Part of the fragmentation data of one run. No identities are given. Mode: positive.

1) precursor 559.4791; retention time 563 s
541.460 100
559.475 78
120.996 72
301.255 28
291.193 27
102.983 23
557.448 19
105.001 17
542.474 16
95.085 16

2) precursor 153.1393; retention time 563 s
153.138 100
95.048 10

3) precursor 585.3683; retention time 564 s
474.311 100
250.065 72
530.383 58
418.244 42
362.180 36
345.150 33
475.315 32
306.123 30
565.903 28
226.098 27

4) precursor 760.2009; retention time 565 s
355.070 100
760.199 92
281.051 72
299.056 67
371.102 62
356.071 53
223.065 48
341.021 40
445.120 32
207.030 30

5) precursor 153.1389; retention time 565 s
153.141 100
97.101 10
125.084 8
112.042 6
136.071 5
124.085 4

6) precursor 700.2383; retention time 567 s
645.372 100
371.096 47
372.105 35
341.012 34
445.102 31
283.040 20
599.460 18
211.031 18
101.081 16
646.376 16

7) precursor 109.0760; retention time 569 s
109.076 100
109.107 19

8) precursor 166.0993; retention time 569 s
166.096 100
125.082 32
148.087 23
149.082 18

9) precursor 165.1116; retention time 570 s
165.113 100
125.082 20
149.091 19
148.082 3
149.068 3

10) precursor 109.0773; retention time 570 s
109.077 100
80.937 10

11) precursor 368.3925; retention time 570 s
109.103 100
258.237 94
139.111 64
219.215 55

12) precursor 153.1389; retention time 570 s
153.140 100
153.087 30
152.079 21
153.060 5

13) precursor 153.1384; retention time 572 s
153.140 100
111.065 14
135.092 11
111.091 11
96.088 5

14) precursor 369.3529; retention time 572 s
369.348 100
328.201 16
243.215 16
256.180 15
294.757 15
299.275 15
110.104 13
142.168 13
191.177 13
147.116 12

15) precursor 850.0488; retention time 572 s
808.001 100
850.045 24
809.019 20
240.006 19
109.098 17
369.966 15
335.153 11
282.314 11
719.505 10
238.999 10

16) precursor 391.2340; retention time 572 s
283.153 100
177.086 75
207.096 45
284.155 22
359.206 21
223.061 20
344.178 20
363.218 19
389.383 16
377.203 15

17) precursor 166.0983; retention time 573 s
166.095 100
124.083 45

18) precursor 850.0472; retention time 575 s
808.002 100
809.016 30
850.038 24
655.980 13
451.951 10
796.548 9
372.101 9
675.993 9
676.024 9
843.590 8

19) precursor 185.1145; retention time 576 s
185.114 100
132.967 44
161.956 28
163.003 22

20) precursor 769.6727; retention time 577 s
769.673 100
179.001 12
766.829 8
195.001 8
180.980 7
210.995 6
180.001 5
213.007 5
767.833 5
164.981 4

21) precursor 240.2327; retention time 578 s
240.229 100
198.219 32
169.109 20
151.153 20
95.078 19
97.103 19

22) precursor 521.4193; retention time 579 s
521.414 100
519.499 5
353.227 4
208.033 3
353.944 3
299.066 3
151.142 2
298.342 2
125.139 2
500.052 1

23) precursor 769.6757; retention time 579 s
769.673 100
179.000 33
766.823 20
767.811 15
180.976 12
215.983 7
214.984 7
195.991 7
164.987 7
281.109 6

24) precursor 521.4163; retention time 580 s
521.419 100
484.821 19
519.458 17
299.057 16
153.167 16
300.060 15
270.327 15
504.150 14
519.354 14
503.509 11

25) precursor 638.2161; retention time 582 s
638.216 100
625.842 23
97.100 18
634.690 14
636.169 11
543.541 10
490.539 9
313.148 9

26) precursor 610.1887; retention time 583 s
355.069 100
610.184 100
356.074 33
299.058 25
285.004 23
251.972 23
221.088 20
266.999 19
264.707 19
400.983 18

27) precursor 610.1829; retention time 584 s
610.186 100
355.077 60
266.998 36
281.046 34
239.096 33
579.114 24
224.069 22
265.017 22
269.959 22
402.982 20

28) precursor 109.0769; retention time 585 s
109.077 100

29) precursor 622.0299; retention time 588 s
622.029 100
540.005 23
475.994 13
390.252 12
619.531 12
557.546 10
287.948 8
456.010 7
248.917 7
391.976 7

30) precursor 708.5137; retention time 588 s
708.506 100
663.453 69
551.329 52
607.388 50
439.207 48
495.261 45
664.457 35
608.395 29
327.076 26
383.142 23

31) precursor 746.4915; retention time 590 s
663.451 100
495.264 99
551.326 63
664.460 59
83.061 59
607.385 46
439.199 45
327.079 39
383.142 24
608.389 19

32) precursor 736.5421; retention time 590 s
736.543 100
664.455 93
495.265 49
663.435 40
551.317 33
439.195 31
384.150 29
665.447 26
607.388 25
691.907 25

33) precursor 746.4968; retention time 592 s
663.453 100
495.262 71
607.392 48
664.454 44
439.206 38
83.061 29
551.331 27
496.270 17
665.457 15
327.074 14

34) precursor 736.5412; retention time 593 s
736.542 100
663.454 98
495.267 58
665.465 35
664.452 34
551.332 34
733.500 25
420.113 22
607.399 21
733.664 20

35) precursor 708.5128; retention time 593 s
708.512 100
495.266 96
607.391 68
663.451 61
551.328 57
439.204 54
664.456 48
383.143 31
608.392 26
440.208 21

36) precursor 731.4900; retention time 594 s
687.440 100
688.444 71
686.453 58
402.973 15
551.349 14
728.474 12
495.267 11
663.473 10
169.193 10
687.503 10

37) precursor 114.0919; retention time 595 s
114.090 100
114.065 12
113.069 12
113.267 5

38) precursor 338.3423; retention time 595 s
338.345 100
321.324 28
177.171 20
296.329 19
167.149 14
336.274 14
277.287 14
283.285 12
323.334 11
336.305 4

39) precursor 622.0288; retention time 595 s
622.027 100
619.521 16
290.928 15
455.985 13
619.369 13
412.977 12
335.250 11
180.987 11
459.992 11
559.538 11

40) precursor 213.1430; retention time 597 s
213.142 100
170.192 8
129.047 8
197.118 7
127.028 7
145.046 7

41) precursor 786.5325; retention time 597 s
124.085 100
125.083 35
101.069 28
389.280 28
253.160 15
784.940 14
229.000 13
127.121 12
490.426 12
254.997 12

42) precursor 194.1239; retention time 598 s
177.085 100
125.073 99
153.080 91
166.098 81
153.113 78
140.102 64
135.089 60

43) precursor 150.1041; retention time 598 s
150.101 100
134.075 49
110.085 44
124.971 38

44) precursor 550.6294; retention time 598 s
550.622 100
548.522 34
216.920 31
511.282 30
539.503 23
298.339 23
142.941 21
226.948 21
417.335 18
386.662 17

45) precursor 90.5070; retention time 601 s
87.004 100
88.004 83
89.004 60
83.996 51
78.997 41
87.935 25
82.997 22
84.994 20
81.939 17

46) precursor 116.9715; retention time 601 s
116.973 100
113.963 42
99.948 30
74.939 25
108.959 22
105.932 15

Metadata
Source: Homo sapiens
MS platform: maXis
Dentition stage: Mixed
Method: C18 reverse phase, ESI positive, maXis
Material: saliva
Clinical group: healthy, caries free
Extract: methanol-water (4:1)
Dataset: Children Saliva
Keywords: Saliva Childhood Caries Health
MassIVE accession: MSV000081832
